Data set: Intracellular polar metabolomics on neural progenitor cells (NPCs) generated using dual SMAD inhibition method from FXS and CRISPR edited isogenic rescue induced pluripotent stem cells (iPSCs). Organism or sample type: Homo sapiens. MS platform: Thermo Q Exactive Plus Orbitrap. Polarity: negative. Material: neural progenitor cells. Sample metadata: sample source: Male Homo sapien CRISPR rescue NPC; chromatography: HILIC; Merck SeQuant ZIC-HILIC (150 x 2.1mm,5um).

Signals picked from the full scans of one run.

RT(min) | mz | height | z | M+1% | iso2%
6.43 | 94.003 | 2.3e5 | - | - | -
6.43 | 138.030 | 2.2e5 | - | - | -
6.43 | 290.037 | 2.1e5 | - | - | -
6.43 | 137.939 | 2.0e5 | - | - | -
6.43 | 294.888 | 2.0e5 | - | - | -
6.43 | 205.072 | 1.7e5 | - | - | -
6.43 | 177.041 | 1.6e5 | - | - | -
6.43 | 142.040 | 1.5e5 | - | - | -
6.43 | 170.046 | 1.4e5 | - | - | -
6.43 | 115.014 | 1.4e5 | - | - | -
6.43 | 232.083 | 1.3e5 | - | - | -
6.43 | 218.068 | 1.3e5 | - | - | -
6.43 | 213.077 | 1.2e5 | - | - | -
6.43 | 100.984 | 1.2e5 | - | - | -
6.43 | 257.115 | 1.0e5 | - | - | -
6.43 | 153.055 | 1.0e5 | - | - | -
6.43 | 192.077 | 9.3e4 | - | - | -
6.43 | 133.045 | 9.1e4 | - | - | -
6.43 | 136.014 | 8.5e4 | - | - | -
6.45 | 311.169 | 7.0e5 | - | - | -
6.45 | 155.946 | 6.9e5 | - | - | -
6.45 | 157.013 | 1.0e5 | - | - | -
6.45 | 164.034 | 9.6e4 | - | - | -
6.48 | 152.995 | 3.6e5 | - | - | -
6.48 | 171.102 | 1.1e5 | - | - | -
6.48 | 126.018 | 9.6e4 | - | - | -
6.50 | 339.200 | 2.8e5 | - | - | -
6.50 | 272.883 | 9.5e4 | - | - | -
6.50 | 185.111 | 8.7e4 | - | - | -
6.52 | 325.185 | 6.4e5 | - | - | -
6.52 | 370.869 | 2.9e5 | - | - | -
6.52 | 134.041 | 2.8e5 | - | - | -
6.52 | 140.071 | 2.4e5 | - | - | -
6.52 | 311.902 | 2.3e5 | 1 | 5 | 21
6.52 | 376.119 | 1.8e5 | - | - | -
6.52 | 124.006 | 1.7e5 | - | - | -
6.52 | 134.972 | 1.4e5 | - | - | -
6.52 | 153.030 | 1.1e5 | - | - | -
6.52 | 133.997 | 9.5e4 | - | - | -
6.52 | 81.033 | 8.8e4 | - | - | -
6.55 | 411.057 | 7.4e5 | 1 | 16 | -
6.55 | 218.103 | 6.4e5 | - | - | -
6.55 | 489.034 | 3.3e5 | 1 | 20 | -
6.55 | 313.931 | 2.5e5 | - | - | -
6.55 | 136.990 | 2.0e5 | - | - | -
6.55 | 259.073 | 1.3e5 | - | - | -
6.57 | 175.062 | 7.8e5 | - | - | -
6.57 | 198.078 | 6.8e5 | - | - | -
6.57 | 202.073 | 6.1e5 | - | - | -
6.57 | 144.056 | 6.1e5 | - | - | -
6.57 | 172.062 | 6.0e5 | - | - | -
6.57 | 189.077 | 5.9e5 | - | - | -
6.57 | 177.077 | 5.3e5 | - | - | -
6.57 | 173.046 | 5.2e5 | - | - | -
6.57 | 160.051 | 5.2e5 | - | - | -
6.57 | 146.071 | 4.7e5 | - | - | -
6.57 | 146.035 | 4.7e5 | - | - | -
6.57 | 213.089 | 4.6e5 | - | - | -
6.57 | 133.040 | 4.4e5 | - | - | -
6.57 | 116.024 | 4.1e5 | - | - | -
6.57 | 225.089 | 4.1e5 | - | - | -
6.57 | 201.077 | 3.7e5 | - | - | -
6.57 | 183.067 | 3.6e5 | - | - | -
6.57 | 89.013 | 3.5e5 | - | - | -
6.57 | 156.056 | 3.2e5 | - | - | -
6.57 | 119.060 | 2.8e5 | - | - | -
6.57 | 174.066 | 2.8e5 | - | - | -
6.57 | 200.057 | 2.7e5 | - | - | -
6.57 | 188.057 | 2.7e5 | - | - | -
6.57 | 152.045 | 2.7e5 | - | - | -
6.57 | 178.061 | 2.6e5 | - | - | -
6.57 | 191.057 | 2.6e5 | - | - | -
6.57 | 158.035 | 2.5e5 | - | - | -
6.57 | 135.066 | 2.5e5 | - | - | -
6.57 | 239.105 | 2.5e5 | - | - | -
6.57 | 169.051 | 2.4e5 | - | - | -
6.57 | 134.071 | 2.3e5 | - | - | -
6.57 | 204.088 | 2.3e5 | - | - | -
6.57 | 211.073 | 2.3e5 | - | - | -
6.57 | 191.093 | 2.1e5 | - | - | -
6.57 | 241.084 | 2.1e5 | - | - | -
6.57 | 185.046 | 2.0e5 | - | - | -
6.57 | 176.046 | 2.0e5 | - | - | -
6.57 | 132.019 | 1.9e5 | - | - | -
6.57 | 243.100 | 1.9e5 | - | - | -
6.57 | 199.073 | 1.9e5 | - | - | -
6.57 | 203.057 | 1.8e5 | - | - | -
6.57 | 176.082 | 1.8e5 | - | - | -
6.57 | 162.030 | 1.8e5 | - | - | -
6.57 | 242.104 | 1.8e5 | - | - | -
6.57 | 149.035 | 1.8e5 | - | - | -
6.57 | 187.097 | 1.7e5 | - | - | -
6.57 | 213.077 | 1.7e5 | - | - | -
6.57 | 188.093 | 1.6e5 | - | - | -
6.57 | 230.105 | 1.6e5 | - | - | -
6.57 | 312.172 | 1.6e5 | - | - | -
6.57 | 223.073 | 1.6e5 | - | - | -
6.57 | 269.116 | 1.5e5 | - | - | -
6.57 | 217.072 | 1.4e5 | - | - | -
6.57 | 177.041 | 1.4e5 | - | - | -
